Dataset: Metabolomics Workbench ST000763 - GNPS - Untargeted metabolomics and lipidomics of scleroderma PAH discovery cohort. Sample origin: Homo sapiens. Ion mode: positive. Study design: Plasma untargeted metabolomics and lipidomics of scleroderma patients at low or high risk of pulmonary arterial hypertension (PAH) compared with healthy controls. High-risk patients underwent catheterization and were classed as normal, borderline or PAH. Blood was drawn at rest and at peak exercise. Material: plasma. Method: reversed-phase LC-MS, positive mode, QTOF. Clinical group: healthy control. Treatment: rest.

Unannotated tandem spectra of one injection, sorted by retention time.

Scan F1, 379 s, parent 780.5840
#	m/z	norm. int.
1	184.0732	1000
2	758.5676	789
3	759.5701	720
4	721.4740	347
5	597.4844	296
6	575.5021	81
7	760.5684	78
8	146.9803	37
9	185.0769	35

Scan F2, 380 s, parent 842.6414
#	m/z	norm. int.
1	784.5838	1000
2	842.6355	228
3	184.0731	114

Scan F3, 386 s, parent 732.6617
#	m/z	norm. int.
1	184.0729	1000
2	185.0758	450
3	714.5976	137
4	730.2641	71
5	125.0006	62

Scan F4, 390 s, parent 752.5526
#	m/z	norm. int.
1	580.5363	1000
2	752.5467	458
3	579.5331	81
4	611.5204	50
5	388.2839	31
6	387.2774	31
7	371.2282	30

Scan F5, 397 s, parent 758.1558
#	m/z	norm. int.
1	184.0734	1000
2	185.0762	111

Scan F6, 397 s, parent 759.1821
#	m/z	norm. int.
1	184.0733	1000
2	185.0758	229
3	186.0774	63
4	741.6194	35

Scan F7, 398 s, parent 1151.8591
#	m/z	norm. int.
1	782.5605	1000
2	760.5805	862
3	761.5891	561
4	1151.8613	520
5	783.5699	495
6	184.0721	71
7	723.4919	61
8	784.5776	46

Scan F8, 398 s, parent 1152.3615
#	m/z	norm. int.
1	1152.3594	1000
2	782.5643	874
3	783.5663	802
4	760.5833	764
5	761.5889	668
6	784.5668	300
7	184.0727	153
8	762.6009	128
9	762.5739	101
10	724.5025	84
11	723.4773	78
12	725.5045	73
13	749.5958	48
14	785.5757	44
15	774.6138	38

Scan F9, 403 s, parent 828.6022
#	m/z	norm. int.
1	828.6100	1000
2	770.6069	320
3	184.0728	133
4	812.6085	17
5	769.5063	15
6	811.6046	14
7	810.6016	13
8	824.5626	13

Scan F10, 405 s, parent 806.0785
#	m/z	norm. int.
1	806.0717	1000
2	184.0727	105
3	502.3233	72
4	506.3600	65
5	663.9337	39
6	507.3672	34
7	786.5925	33
8	787.5978	33
9	603.5345	33
10	503.3379	32
11	604.5479	27
12	784.5785	25
13	504.3186	15
14	506.2982	13
15	665.9554	12
16	782.5961	12
17	766.4763	12
18	765.4767	10

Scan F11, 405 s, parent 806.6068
#	m/z	norm. int.
1	786.5981	1000
2	184.0737	282

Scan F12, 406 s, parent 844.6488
#	m/z	norm. int.
1	786.5988	1000
2	844.6483	245
3	184.0738	121

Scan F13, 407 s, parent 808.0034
#	m/z	norm. int.
1	787.6034	1000
2	786.5965	781
3	184.0730	468
4	788.6049	444
5	749.5071	276
6	625.5127	228
7	603.5322	53
8	185.0757	45

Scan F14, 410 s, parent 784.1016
#	m/z	norm. int.
1	184.0732	1000
2	185.0763	99
3	782.5723	36

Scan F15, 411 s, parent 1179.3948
#	m/z	norm. int.
1	786.5954	1000
2	808.5723	254
3	809.5888	141
4	787.6033	93
5	812.5981	80
6	774.5809	77
7	787.5856	76
8	184.0716	72
9	742.5874	61
10	810.6179	60
11	774.6147	57
12	788.5890	55
13	796.5865	54
14	782.5763	52
15	760.5757	46
16	836.6147	43
17	783.5725	42
18	775.5850	36

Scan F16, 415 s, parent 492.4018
#	m/z	norm. int.
1	102.1288	1000
2	492.4055	521
3	475.2964	218
4	363.1747	145
5	419.2357	90
6	251.0470	38
7	307.1099	34
8	369.0147	33

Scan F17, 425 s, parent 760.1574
#	m/z	norm. int.
1	184.0732	1000
2	185.0763	174
3	742.6296	57
4	125.0005	32

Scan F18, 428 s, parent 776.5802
#	m/z	norm. int.
1	385.2735	1000
2	392.2917	503
3	635.5369	293
4	508.2810	70
5	758.5451	42
6	184.0737	40
7	307.2998	37

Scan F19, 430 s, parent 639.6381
#	m/z	norm. int.
1	639.6411	1000
2	88.1133	367
3	622.3175	275
4	534.5129	108
5	552.5299	71
6	264.2657	47
7	510.1896	35
8	566.2452	32
9	335.1802	27
10	534.5420	15
11	336.1817	15
12	516.5156	15
13	282.2771	14
14	621.6002	12
15	566.2661	12

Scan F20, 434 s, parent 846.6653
#	m/z	norm. int.
1	788.6146	1000
2	184.0727	144

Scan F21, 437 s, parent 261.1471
#	m/z	norm. int.
1	98.9762	1000
2	141.0026	421
3	140.0031	407
4	160.0354	394
5	158.9959	358
6	159.0307	290
7	201.0667	251
8	201.0297	151
9	160.0033	134
10	54.9940	131
11	99.9767	106
12	219.0496	105
13	88.1124	67

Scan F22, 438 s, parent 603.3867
#	m/z	norm. int.
1	88.1126	1000
2	89.1128	73
3	279.1150	52
4	264.2555	51

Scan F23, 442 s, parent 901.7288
#	m/z	norm. int.
1	814.6299	1000
2	901.7225	117
3	184.0726	77
4	800.6702	48

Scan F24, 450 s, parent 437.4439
#	m/z	norm. int.
1	88.1146	1000
2	149.0201	442
3	350.3372	315
4	392.2807	286
5	392.3024	159
6	150.0260	126
7	168.0410	125
8	113.1348	119
9	367.3693	92
10	321.2116	86
11	196.1430	67
12	420.3303	66
13	98.0732	64
14	213.1222	47

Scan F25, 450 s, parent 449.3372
#	m/z	norm. int.
1	449.3370	1000
2	59.0635	721
3	419.3107	183
4	410.3042	42
5	419.8085	30
6	162.9485	22

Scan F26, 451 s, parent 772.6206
#	m/z	norm. int.
1	772.6108	1000
2	631.5643	177
3	184.0734	113
4	413.2679	6

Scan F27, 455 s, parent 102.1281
#	m/z	norm. int.
1	102.1295	1000
2	60.0482	572
3	60.0847	330
4	58.0685	36
5	74.0991	22

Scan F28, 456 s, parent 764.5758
#	m/z	norm. int.
1	764.5662	1000
2	102.1284	125
3	579.5341	109
4	663.4575	48
5	607.3950	19
6	101.1100	11
7	762.1224	8
8	184.0752	5

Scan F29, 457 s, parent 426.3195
#	m/z	norm. int.
1	426.3193	1000
2	162.9471	189
3	264.2670	129
4	417.3131	120
5	118.9178	47
6	184.0766	30
7	222.0197	25
8	86.0952	16
9	339.2059	16
10	104.1059	14
11	88.1085	11
12	294.1927	10
13	136.9301	7

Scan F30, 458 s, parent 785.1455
#	m/z	norm. int.
1	184.0725	1000
2	782.5464	130

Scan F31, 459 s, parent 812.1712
#	m/z	norm. int.
1	810.6498	1000
2	809.6486	932
3	788.6671	728
4	787.6626	722
5	184.0722	580
6	750.5693	243
7	751.5825	187
8	777.5986	166
9	752.5796	165
10	776.5841	164
11	753.5801	161
12	626.5761	116
13	652.5991	112
14	627.5829	97
15	628.5901	87
16	629.5902	50
17	653.5839	47
18	185.0761	45

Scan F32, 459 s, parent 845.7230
#	m/z	norm. int.
1	787.6646	1000
2	845.7177	197
3	184.0730	157

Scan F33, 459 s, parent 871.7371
#	m/z	norm. int.
1	813.6805	1000
2	871.7324	183
3	184.0730	145

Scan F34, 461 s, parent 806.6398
#	m/z	norm. int.
1	806.6354	1000
2	665.5825	79
3	777.1065	38
4	604.6049	35
5	184.0726	28
6	586.5896	19
7	389.3082	13
8	415.2720	10
9	804.0569	10
10	504.8443	10
11	747.4858	9
12	623.4888	9
13	415.3206	8
14	777.5973	8
15	414.2646	7
16	766.5350	6
17	143.1558	6
18	750.5333	6

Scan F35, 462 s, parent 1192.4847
#	m/z	norm. int.
1	1192.4791	1000
2	787.6679	661
3	809.6502	359
4	788.6661	333
5	810.6491	257
6	184.0738	74
7	850.6642	60
8	641.5106	54
9	750.5771	49
10	793.6705	37
11	812.6458	34
12	802.5812	34
13	836.6638	27
14	835.6672	24
15	811.6636	23
16	789.6675	22

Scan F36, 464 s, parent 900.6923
#	m/z	norm. int.
1	813.6833	1000
2	184.0735	134
3	842.6654	56

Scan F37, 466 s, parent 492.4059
#	m/z	norm. int.
1	102.1292	1000
2	492.4010	526
3	475.3005	98
4	307.1070	40

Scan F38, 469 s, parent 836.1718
#	m/z	norm. int.
1	777.5920	1000
2	776.5878	796
3	652.5975	553
4	653.5997	536
5	836.1658	207

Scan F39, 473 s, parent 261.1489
#	m/z	norm. int.
1	98.9776	1000
2	158.9958	421
3	141.0032	330
4	140.0035	296
5	99.9794	260
6	159.0353	245
7	160.0033	211
8	244.1254	174
9	160.0363	141
10	102.1270	141
11	141.0410	132
12	201.0498	118
13	174.1163	110
14	144.1558	100
15	54.9888	41
16	177.0619	37

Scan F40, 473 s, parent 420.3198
#	m/z	norm. int.
1	420.3179	1000
2	411.3154	209
3	313.0055	148
4	325.0429	104
5	264.2659	71
6	162.9466	58
7	297.0048	44
8	337.2290	40
9	355.0906	35
10	343.0519	34
11	288.1965	31
12	252.9856	23
13	150.0260	22
14	411.3379	22
15	136.9322	21
16	149.0224	20
17	222.0157	19
18	281.0077	18

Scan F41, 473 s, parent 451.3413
#	m/z	norm. int.
1	451.3453	1000
2	421.3186	470
3	59.0629	312
4	420.8276	232
5	352.3608	136
6	60.0653	111
7	412.3176	110
8	416.1452	74
9	60.0834	63
10	392.1672	54
11	264.2762	44
12	102.1387	41
13	222.0122	40
14	412.3065	37
15	102.1290	37
16	101.1119	27
17	373.9615	18
18	74.0966	16

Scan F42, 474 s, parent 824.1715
#	m/z	norm. int.
1	765.5953	1000
2	764.5917	761
3	640.6000	493
4	641.6026	457
5	824.1666	224

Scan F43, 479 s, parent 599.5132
#	m/z	norm. int.
1	599.5161	1000
2	59.0637	155
3	564.5158	155
4	433.3235	52
5	413.2575	50
6	498.2924	28
7	133.0725	21
8	208.1078	18
9	313.2579	11

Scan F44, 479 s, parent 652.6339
#	m/z	norm. int.
1	652.6335	1000
2	59.0626	115
3	617.5519	47
4	355.2845	46
5	407.3116	46
6	337.2729	42
7	547.4719	40
8	355.3164	38
9	634.6103	25
10	381.2982	23
11	379.2784	13
12	635.5539	12
13	339.2871	9
14	263.2318	8
15	264.2684	8
16	594.5767	8
17	576.5905	8
18	576.5646	8

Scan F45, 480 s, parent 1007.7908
#	m/z	norm. int.
1	617.5076	1000
2	1007.7885	720
3	413.2645	625
4	616.5663	125
5	617.5706	90
6	947.6305	47
7	837.6744	32

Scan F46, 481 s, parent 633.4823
#	m/z	norm. int.
1	633.4843	1000
2	615.5814	69
3	616.1886	62
4	279.1043	26
5	598.4742	23
6	311.2538	22
7	262.2538	15
8	615.6089	8

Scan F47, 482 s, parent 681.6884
#	m/z	norm. int.
1	664.4561	1000
2	681.6789	537
3	608.3952	286
4	59.0626	168
5	552.3250	148
6	88.1127	123
7	496.2645	122
8	495.2614	57
9	551.3292	52
10	60.0824	42
11	594.5782	37

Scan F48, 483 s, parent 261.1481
#	m/z	norm. int.
1	98.9761	1000
2	141.0072	396
3	140.0012	347
4	226.1126	321
5	159.0359	303
6	201.0580	265
7	160.0406	236
8	201.0244	151
9	200.0550	151
10	99.9832	145
11	159.9971	135
12	158.9958	101
13	54.9938	99
14	141.0413	95
15	244.1935	83
16	219.1099	79
17	88.1138	38
18	159.0083	34

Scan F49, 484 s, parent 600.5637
#	m/z	norm. int.
1	600.5680	1000
2	565.5175	412
3	313.2751	148
4	327.2883	131
5	383.3167	63
6	415.2525	50
7	341.3087	36
8	583.4435	36
9	439.3886	27
10	170.1187	17
11	583.5298	17
12	299.2666	16
13	355.2816	16
14	439.3660	15
15	369.3535	15
16	133.0854	13

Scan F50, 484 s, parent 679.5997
#	m/z	norm. int.
1	679.5944	1000
2	59.0633	578
3	602.5892	108
4	603.5867	94
5	574.4919	58
6	581.5372	56
7	262.2554	54
8	620.5964	41
9	584.5738	36
10	602.5685	34
11	102.1268	33
12	662.5384	29
13	677.4872	26
14	60.0684	21
15	88.1146	19
16	662.4413	19
17	621.6144	18

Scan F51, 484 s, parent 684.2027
#	m/z	norm. int.
1	684.2017	1000
2	429.0927	241
3	341.0159	84
4	355.0681	67
5	221.0834	46
6	281.0492	34
7	207.0340	32
8	355.0789	26
9	616.1765	25
10	147.0663	24
11	266.9930	21
12	667.1748	15
13	489.0484	13
14	666.6408	11
15	400.9843	11
16	643.3004	11
17	295.1025	10
18	294.1497	10

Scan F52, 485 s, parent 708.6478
#	m/z	norm. int.
1	88.1129	1000
2	603.5781	225
3	603.6097	120
4	691.4915	113
5	621.6171	101
6	89.1168	91
7	621.5908	63
8	100.1112	54
9	673.5772	52
10	664.5453	52
11	620.6058	50
12	593.4988	37
13	593.5437	37
14	318.1366	36

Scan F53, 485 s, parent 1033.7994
#	m/z	norm. int.
1	643.5215	1000
2	1033.8112	593
3	413.2659	289
4	643.5776	209
5	642.5800	180
6	838.6667	40
7	414.2684	31

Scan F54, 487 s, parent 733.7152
#	m/z	norm. int.
1	733.7108	1000
2	88.1144	196
3	628.5952	120
4	184.0739	103
5	548.3583	72
6	646.5988	59
7	616.1775	58
8	674.2249	48
9	548.3158	43
10	185.0755	27
11	133.0864	18

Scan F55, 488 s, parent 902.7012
#	m/z	norm. int.
1	815.6979	1000
2	902.6895	724
3	184.0728	147
4	843.6136	47

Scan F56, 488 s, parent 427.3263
#	m/z	norm. int.
1	427.3288	1000
2	418.3242	251
3	162.9455	96
4	264.2723	74
5	222.0184	51
6	265.2771	25
7	185.1136	25
8	409.3147	21
9	383.1536	20
10	184.0659	18
11	315.2643	14
12	295.2097	13
13	139.1092	12
14	308.2116	11
15	185.1335	11
16	388.7908	10
17	88.1148	10
18	325.2141	9

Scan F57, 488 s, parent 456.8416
#	m/z	norm. int.
1	427.3263	1000
2	418.3222	127
3	427.8227	118
4	456.8385	78
5	162.9437	59
6	427.8398	47
7	436.3117	35
8	184.0759	34

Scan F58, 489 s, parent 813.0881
#	m/z	norm. int.
1	184.0717	1000
2	810.6622	271
3	809.5936	271
4	809.6527	271
5	788.6395	268
6	650.6317	122
7	628.5466	60

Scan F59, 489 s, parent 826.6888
#	m/z	norm. int.
1	815.6960	1000
2	778.6027	227
3	184.0728	187
4	654.6130	99
5	816.7036	97

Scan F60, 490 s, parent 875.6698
#	m/z	norm. int.
1	875.6652	1000
2	816.5920	142
3	817.7039	130
4	837.6833	43
5	692.6001	30
6	845.6595	27
7	184.0735	17
8	816.6968	16
9	815.5849	14
10	690.6443	13
11	778.6062	13
12	846.1486	8
13	654.6118	7
14	816.1259	6
15	602.5239	6
16	670.5999	5
17	838.6774	5

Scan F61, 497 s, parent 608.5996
#	m/z	norm. int.
1	590.5823	1000
2	236.2363	354
3	608.5932	287
4	250.2563	49
5	254.2511	38
6	224.2365	37
7	572.5884	36

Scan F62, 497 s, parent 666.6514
#	m/z	norm. int.
1	648.6187	1000
2	631.5598	305
3	369.3439	180
4	630.5913	177
5	631.5377	149
6	264.2647	142
7	369.3574	110
8	649.5450	99
9	263.2509	94
10	59.0633	89
11	648.5842	73
12	630.6177	72
13	311.3009	69
14	337.2773	58
15	649.5080	50
16	649.6385	50
17	648.6619	50
18	551.4864	46

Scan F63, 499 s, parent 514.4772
#	m/z	norm. int.
1	514.4816	1000
2	88.1125	770
3	413.2626	385
4	328.2012	68
5	102.1330	58
6	100.1099	57
7	301.1406	32
8	427.2513	30

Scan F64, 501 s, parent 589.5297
#	m/z	norm. int.
1	589.5248	1000
2	59.0630	152
3	199.1434	50
4	571.5359	27
5	571.5747	22
6	419.2470	17
7	413.2460	17
8	572.4845	13
9	225.1493	13
10	199.1784	12

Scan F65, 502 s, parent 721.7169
#	m/z	norm. int.
1	721.7173	1000
2	88.1129	186
3	604.6020	158
4	616.5951	90
5	580.5302	90
6	622.6095	69
7	620.5208	54
8	634.6158	47
9	264.2716	43
10	451.2203	40
11	661.5089	38
12	370.3580	28
13	369.3576	21
14	262.2513	19
15	619.5095	19
16	313.1411	16
17	59.0643	14
18	719.2589	13

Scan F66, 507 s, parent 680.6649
#	m/z	norm. int.
1	680.6636	1000
2	59.0634	129
3	575.5018	117
4	407.3110	107
5	663.4542	100
6	383.3166	87
7	604.6002	38
8	409.3312	32
9	607.3939	29
10	381.2989	24
11	495.2639	20
12	551.3251	20
13	547.4766	18
14	435.3441	16
15	644.6019	12
16	622.6011	9
17	463.3776	8
18	245.2307	8

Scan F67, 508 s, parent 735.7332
#	m/z	norm. int.
1	735.7324	1000
2	88.1133	254
3	630.6165	144
4	648.6310	71
5	264.2683	26
6	612.6098	15

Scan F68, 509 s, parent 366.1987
#	m/z	norm. int.
1	279.0927	1000
2	88.1134	536
3	366.1982	263
4	201.0494	78
5	283.1721	53
6	223.1061	42
7	349.2467	35
8	282.1768	32
9	279.1852	32

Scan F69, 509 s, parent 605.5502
#	m/z	norm. int.
1	236.2354	1000
2	237.2400	633
3	587.5928	472
4	264.2699	216
5	265.2688	160
6	254.2456	149
7	255.2494	116
8	224.2363	110
9	279.1100	89
10	575.5798	78
11	575.6061	59
12	335.1815	57
13	369.3911	49
14	549.2552	46
15	225.2444	42
16	251.2560	36
17	271.2025	35
18	282.2794	34

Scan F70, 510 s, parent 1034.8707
#	m/z	norm. int.
1	644.5917	1000
2	1034.8662	535
3	413.2677	126
4	1017.8127	36

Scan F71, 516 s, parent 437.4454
#	m/z	norm. int.
1	88.1137	1000
2	437.4491	912
3	350.3363	204
4	149.0223	106
5	392.2951	72
6	392.2751	64
7	71.0903	48
8	420.3336	33
9	350.2034	30

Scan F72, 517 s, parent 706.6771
#	m/z	norm. int.
1	706.6802	1000
2	547.4722	403
3	385.3491	237
4	433.3311	168
5	689.5721	153
6	411.3483	151
7	333.2767	136
8	671.5560	127
9	409.3329	126
10	573.4860	100
11	461.3651	90
12	435.3444	82
13	339.2914	77
14	59.0636	64
15	407.3106	62
16	704.3535	61
17	601.5261	53
18	519.4382	44

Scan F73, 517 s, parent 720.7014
#	m/z	norm. int.
1	579.5318	1000
2	605.5587	201
3	619.6175	183
4	88.1135	179
5	59.0632	151
6	369.3543	71
7	391.2917	66
8	718.3462	63
9	718.4177	63
10	644.6412	59
11	633.6398	50
12	601.6048	46
13	184.0744	45
14	283.2831	45
15	282.2759	41
16	264.2630	34
17	423.3746	34
18	619.5098	33

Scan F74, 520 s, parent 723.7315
#	m/z	norm. int.
1	723.7313	1000
2	88.1132	360
3	618.6143	227
4	636.6272	86
5	264.2682	28
6	370.3554	18
7	600.6074	16
8	369.3514	15
